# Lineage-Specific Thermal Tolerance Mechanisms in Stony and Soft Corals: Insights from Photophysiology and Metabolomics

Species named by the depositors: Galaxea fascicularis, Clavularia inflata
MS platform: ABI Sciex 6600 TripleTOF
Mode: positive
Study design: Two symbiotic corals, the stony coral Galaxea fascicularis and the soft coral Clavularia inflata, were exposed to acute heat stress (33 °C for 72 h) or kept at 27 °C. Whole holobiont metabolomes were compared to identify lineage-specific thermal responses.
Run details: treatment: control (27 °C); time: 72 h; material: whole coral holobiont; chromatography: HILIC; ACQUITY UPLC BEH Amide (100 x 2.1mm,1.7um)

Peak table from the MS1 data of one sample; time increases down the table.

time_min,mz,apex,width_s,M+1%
5.39,383.145,3.8e6,3,-
5.39,429.187,2.8e6,3,-
5.39,549.219,2.4e6,3,-
5.39,790.315,1.3e6,5,-
5.39,384.177,1.3e6,3,-
5.40,171.063,1.4e6,3,-
5.41,118.086,1.1e7,8,7
5.41,194.118,8.7e6,7,9
5.41,274.104,3.5e6,5,-
5.41,298.137,1.9e6,5,-
5.41,276.155,1.8e6,4,-
5.41,142.050,1.1e6,5,-
5.43,146.075,1.0e7,4,-
5.43,254.161,5.8e6,11,14
5.43,162.073,5.6e6,4,-
5.43,183.062,5.0e6,3,-
5.43,190.107,4.9e6,16,-
5.43,201.087,2.4e6,11,-
5.43,205.044,2.0e6,3,-
5.44,214.130,6.6e6,5,-
5.44,162.085,2.2e6,13,-
5.44,186.112,2.1e6,4,-
5.44,201.123,1.6e6,3,-
5.44,214.108,1.4e6,17,-
5.44,272.035,1.2e6,11,-
5.45,148.043,7.2e6,5,7
5.45,112.062,2.7e6,5,-
5.45,250.054,2.7e6,12,-
5.45,216.123,2.0e6,5,-
5.45,162.069,1.9e6,6,-
5.46,126.077,7.8e6,4,-
5.46,76.076,7.0e6,4,-
5.46,160.090,4.3e6,7,-
5.46,244.166,2.5e6,5,-
5.46,202.108,1.7e6,29,-
5.46,200.093,1.5e6,25,-
5.46,115.050,1.4e6,4,-
5.46,190.119,1.3e6,3,-
5.46,165.088,1.0e6,16,-
5.47,291.130,6.8e6,9,-
5.47,306.155,3.0e6,5,-
5.47,114.103,2.3e6,5,-
5.47,160.133,1.8e6,4,-
5.47,153.077,1.3e6,7,-
5.47,311.183,1.0e6,5,-
5.48,152.074,5.0e6,4,-
5.48,124.087,4.0e6,57,-
5.48,183.076,3.3e6,5,-
5.48,196.097,2.0e6,5,-
5.48,175.098,1.8e6,36,-
5.48,228.124,1.1e6,13,-
5.48,322.990,1.0e6,10,-
5.49,181.097,2.0e6,9,-
5.49,377.138,1.9e6,9,-
5.49,71.050,1.6e6,5,-
5.49,291.166,1.3e6,5,-
5.49,174.103,1.2e6,13,-
5.50,85.028,8.5e6,4,-
5.50,177.126,8.3e6,4,-
5.50,173.092,4.9e6,5,-
5.51,266.031,1.2e6,15,-
5.52,104.071,5.1e6,3,-
5.52,175.108,4.3e6,5,-
5.52,97.076,4.2e6,39,-
5.52,292.114,3.0e6,6,-
5.52,258.145,2.8e6,4,-
5.52,229.168,2.7e6,3,-
5.52,182.092,2.2e6,19,-
5.52,174.077,1.2e6,34,-
5.52,177.077,1.1e6,18,-
5.54,117.066,1.9e6,11,-
5.54,141.066,1.5e6,6,-
5.54,137.082,1.3e6,34,-
5.54,226.144,1.3e6,9,-
5.54,158.081,1.3e6,14,-
5.54,259.129,1.1e6,3,-
5.54,177.114,1.1e6,17,-
5.55,84.056,3.6e6,33,-
5.55,135.067,2.5e6,34,-
5.55,232.110,2.3e6,5,-
5.55,186.077,1.7e6,11,-
5.56,172.133,1.2e7,5,8
5.56,365.105,1.1e7,3,-
5.56,120.066,6.2e6,3,-
5.56,101.079,5.5e6,3,-
5.56,101.071,4.5e6,18,-
5.56,146.089,4.3e6,7,-
5.56,234.121,3.1e6,3,-
5.56,162.085,2.4e6,7,-
5.56,245.113,1.7e6,5,-
5.56,162.069,1.6e6,4,-
5.56,146.091,1.4e6,5,-
5.56,152.082,1.1e6,24,-
5.56,208.118,1.1e6,14,-
5.57,665.267,9.2e6,3,32
5.57,679.282,7.7e6,3,30
5.57,540.219,6.7e6,3,-
5.57,212.139,5.4e6,4,11
5.57,554.235,3.9e6,3,-
5.57,549.219,3.5e6,2,-
5.57,415.171,2.9e6,3,-
5.57,162.067,2.7e6,10,-
5.57,429.186,2.6e6,3,-
5.57,102.066,2.2e6,11,-
5.57,381.079,2.1e6,3,-
5.57,114.066,1.6e6,31,-
5.57,397.161,1.5e6,4,-
5.57,123.067,1.3e6,36,-
5.57,153.066,1.2e6,5,-
5.58,248.139,4.5e6,7,-
5.58,125.082,3.5e6,58,-
5.58,172.084,1.8e6,5,-
5.58,110.060,1.0e6,25,-
5.59,98.071,6.3e6,11,-
5.59,122.071,5.8e6,30,10
5.59,131.082,5.4e6,21,-
5.59,100.051,5.0e6,11,-
5.59,244.142,3.4e6,4,-
5.59,134.071,3.3e6,17,-
5.59,230.114,2.9e6,3,-
5.59,145.109,2.1e6,7,-
5.59,212.128,2.0e6,6,-
5.59,129.066,1.5e6,5,-
5.59,97.040,1.1e6,19,-
5.59,178.097,1.1e6,15,-
5.59,329.151,1.0e6,3,-
5.60,344.218,1.2e7,3,17
5.60,126.077,8.5e6,6,-
5.60,288.131,8.1e6,4,-
5.60,341.110,3.6e6,3,-
5.60,243.098,3.5e6,4,-
5.60,199.108,2.2e6,4,-
5.60,285.145,1.7e6,4,-
5.60,186.100,1.6e6,3,-
5.60,230.090,1.2e6,3,-
5.60,140.093,1.1e6,18,-
5.61,102.091,4.3e6,4,-
5.61,99.067,1.6e6,27,-
5.61,187.144,1.4e6,4,-
5.61,221.993,1.1e6,5,-
5.61,127.087,1.1e6,39,-
5.61,172.108,1.1e6,5,-
5.61,128.082,1.0e6,7,-
5.62,217.155,3.4e6,4,-
5.62,112.062,3.3e6,13,-
5.62,113.071,2.4e6,28,-
5.62,295.154,2.2e6,5,-
5.62,208.100,1.8e6,3,-
5.64,126.077,7.8e6,5,-
5.64,186.112,4.5e6,8,-
5.64,160.080,2.0e6,12,-
5.64,199.098,1.0e6,15,-
5.65,627.154,1.4e7,4,27
5.65,200.032,1.3e7,11,8
5.65,218.150,5.6e6,3,11
5.65,256.106,4.5e6,3,-
5.65,160.090,1.9e6,3,-
5.65,201.123,1.9e6,3,-
5.65,665.110,1.5e6,3,-
5.65,86.060,1.4e6,15,-
5.65,606.224,1.2e6,3,-
5.65,230.079,1.1e6,3,-
5.66,198.112,9.8e6,3,12
5.66,171.076,6.7e6,17,-
5.67,182.118,4.6e6,5,10
5.67,109.076,2.5e6,37,-
5.67,103.050,1.2e6,23,-
5.68,94.930,1.2e7,7,-
5.68,176.092,1.0e7,4,8
5.68,550.677,1.3e6,7,-
5.69,178.873,1.0e7,8,-
5.69,289.139,8.5e6,5,14
5.69,370.754,4.5e6,7,-
5.69,316.785,2.2e6,8,-
5.69,454.698,2.1e6,7,-
5.69,96.928,1.9e6,7,-
5.69,703.223,1.3e6,9,-
5.69,157.097,1.2e6,4,-
5.70,232.110,7.2e6,5,14
5.70,314.787,6.5e6,7,-
5.70,452.700,4.5e6,7,-
5.70,132.077,2.6e6,4,-
5.70,508.666,2.6e6,7,-
5.70,251.124,2.3e6,3,-
5.70,412.765,1.9e6,7,-
5.70,372.752,1.8e6,7,-
5.70,299.183,1.7e6,5,-
5.70,510.665,1.5e6,7,-
5.70,215.139,1.5e6,5,-
5.70,592.610,1.4e6,7,-
5.70,168.113,1.2e6,7,-
5.71,590.612,2.1e6,7,-
5.72,135.047,2.6e6,3,-
5.72,182.058,1.9e6,5,-
5.73,148.076,3.7e6,4,-
5.73,197.129,2.2e6,5,-
5.73,210.112,2.1e6,5,-
5.73,204.042,1.9e6,3,-
5.73,106.066,1.8e6,3,-
5.73,90.055,1.1e6,7,-
